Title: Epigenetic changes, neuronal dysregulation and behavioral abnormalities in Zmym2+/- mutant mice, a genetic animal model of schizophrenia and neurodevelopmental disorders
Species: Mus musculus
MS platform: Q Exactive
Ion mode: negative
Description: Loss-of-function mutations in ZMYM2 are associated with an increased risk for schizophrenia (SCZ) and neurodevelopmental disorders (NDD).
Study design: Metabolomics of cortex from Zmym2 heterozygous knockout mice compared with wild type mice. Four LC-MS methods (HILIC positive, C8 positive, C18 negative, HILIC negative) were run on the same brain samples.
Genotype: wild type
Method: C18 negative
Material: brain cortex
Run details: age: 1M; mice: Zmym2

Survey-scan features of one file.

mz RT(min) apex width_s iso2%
164.947 3.81 3.6e5 344 -
122.976 3.82 6.6e5 7 -
103.920 3.82 6.4e5 5 -
146.962 3.82 4.2e5 8 -
138.971 3.82 3.8e5 5 -
117.019 3.82 3.6e5 174 -
98.956 3.83 9.5e5 2 -
112.986 3.85 9.2e5 1 -
122.976 3.86 6.9e5 7 -
112.986 3.87 1.1e6 3 -
146.962 3.88 3.7e5 5 -
103.920 3.95 6.2e5 14 -
98.956 3.95 9.6e5 7 -
78.959 3.95 4.7e5 12 -
112.986 3.97 9.8e5 3 -
122.976 3.97 6.8e5 3 -
98.956 3.99 8.7e5 1 -
98.956 4.01 9.4e5 4 -
138.971 4.01 3.6e5 7 -
146.962 4.01 3.6e5 1 -
146.962 4.03 3.9e5 4 -
112.986 4.03 9.2e5 4 -
88.988 4.03 8.9e5 24 -
122.976 4.03 6.5e5 3 -
138.971 4.06 3.4e5 3 -
112.986 4.07 9.4e5 2 -
122.976 4.08 6.3e5 1 -
112.986 4.09 9.2e5 2 -
146.962 4.10 3.6e5 4 -
78.959 4.15 4.1e5 7 -
98.956 4.15 9.5e5 8 -
112.986 4.15 9.4e5 4 -
103.920 4.17 5.9e5 4 -
146.962 4.19 3.5e5 2 -
78.959 4.23 3.9e5 6 -
112.986 4.23 9.6e5 3 -
122.976 4.26 6.5e5 3 -
146.962 4.26 3.6e5 2 -
98.956 4.27 9.3e5 5 -
87.925 4.27 5.7e5 11 -
146.962 4.27 3.7e5 6 -
112.986 4.27 9.7e5 1 -
122.976 4.29 6.5e5 2 -
112.986 4.29 9.7e5 1 -
98.956 4.29 9.3e5 3 -
103.920 4.29 6.5e5 6 -
78.959 4.29 3.9e5 2 -
181.937 4.29 3.6e5 244 -
112.986 4.31 9.4e5 1 -
103.920 4.32 5.3e5 1 -
122.976 4.34 5.8e5 2 -
98.956 4.35 8.8e5 2 -
103.920 4.38 6.2e5 3 -
98.956 4.39 9.4e5 2 -
140.986 4.39 7.1e5 2 -
186.929 4.39 3.1e5 424 -
98.956 4.41 8.9e5 1 -
88.988 4.41 8.1e5 2 -
98.956 4.42 9.2e5 3 -
138.971 4.42 3.7e5 22 -
112.986 4.43 9.8e5 11 -
122.976 4.43 6.9e5 7 -
103.920 4.43 6.3e5 5 -
146.962 4.43 3.7e5 7 -
78.959 4.45 4.0e5 22 -
98.956 4.49 8.4e5 3 -
103.920 4.49 5.7e5 2 -
103.920 4.51 5.6e5 1 -
112.986 4.52 1.0e6 2 -
122.976 4.52 6.9e5 3 -
103.920 4.52 5.9e5 3 -
146.962 4.52 3.9e5 3 -
98.956 4.53 8.6e5 2 -
140.986 4.55 5.8e5 1 -
146.962 4.56 3.3e5 3 -
140.986 4.58 6.4e5 2 -
112.986 4.58 9.0e5 3 -
88.988 4.58 8.3e5 3 -
98.956 4.60 8.3e5 4 -
122.976 4.60 6.6e5 3 -
103.920 4.60 5.7e5 4 -
112.986 4.61 9.9e5 5 -
146.962 4.61 3.6e5 2 -
122.976 4.66 7.0e5 6 -
98.956 4.67 8.1e5 4 -
103.920 4.67 5.7e5 8 -
146.962 4.67 3.6e5 3 -
146.962 4.69 3.5e5 2 -
103.920 4.78 5.5e5 1 -
122.976 4.79 7.3e5 2 -
87.925 4.79 6.2e5 24 -
78.959 4.79 4.1e5 12 -
146.962 4.79 4.0e5 6 -
146.962 4.82 3.3e5 2 -
112.986 4.83 1.1e6 15 -
122.976 4.83 7.7e5 1 -
140.986 4.83 7.6e5 19 -
138.971 4.83 3.9e5 23 -
122.976 4.85 6.8e5 3 -
98.956 4.86 8.7e5 7 -
